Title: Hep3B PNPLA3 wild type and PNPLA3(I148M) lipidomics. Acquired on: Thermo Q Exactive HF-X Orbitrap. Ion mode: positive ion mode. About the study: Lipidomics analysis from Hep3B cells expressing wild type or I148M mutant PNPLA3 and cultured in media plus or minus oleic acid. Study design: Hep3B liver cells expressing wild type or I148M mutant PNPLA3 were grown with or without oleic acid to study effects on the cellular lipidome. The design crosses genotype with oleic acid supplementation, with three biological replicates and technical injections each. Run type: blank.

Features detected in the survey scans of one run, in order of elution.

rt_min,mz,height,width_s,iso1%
15.34,759.6733,4.7e5,44,-
15.34,830.7705,2.4e5,42,-
15.34,623.5541,2.1e5,47,-
15.34,413.2660,2.1e5,46,-
15.34,705.6360,2.0e5,47,-
15.34,385.3292,1.8e5,31,-
15.36,399.2503,4.3e5,53,-
15.36,356.9090,2.2e5,48,-
15.37,617.6340,2.0e5,12,-
15.39,665.4601,2.7e5,47,-
15.39,213.1097,2.0e5,43,-
15.39,214.2094,1.9e5,26,-
15.39,234.2063,1.8e5,39,-
15.39,400.3208,1.7e5,46,-
15.40,313.1431,3.0e5,49,-
15.40,709.6123,2.3e5,46,-
15.40,645.6291,2.3e5,47,-
15.40,341.3049,1.5e5,36,-
15.42,391.2834,2.8e5,47,-
15.42,669.6199,2.5e5,47,-
15.42,616.4898,1.6e5,41,-
15.42,1416.2748,1.5e5,9,137
15.42,757.6936,1.5e5,40,-
15.43,744.6995,3.0e5,48,-
15.43,708.4945,2.5e5,45,-
15.43,350.2663,2.2e5,46,-
15.43,213.1481,1.5e5,16,-
15.45,343.1725,3.6e5,53,-
15.45,605.5988,2.7e5,49,-
15.45,285.1307,2.3e5,46,-
15.45,314.3245,2.3e5,49,-
15.45,728.6725,1.8e5,23,-
15.45,814.7752,1.7e5,42,-
15.45,680.6377,1.4e5,24,-
15.48,605.5431,2.2e5,30,-
15.51,579.5819,7.0e5,7,-
15.51,234.0971,5.1e5,55,-
15.51,601.5641,2.1e5,6,-
15.51,1582.1642,1.8e5,8,-
15.53,406.3289,2.5e5,47,-
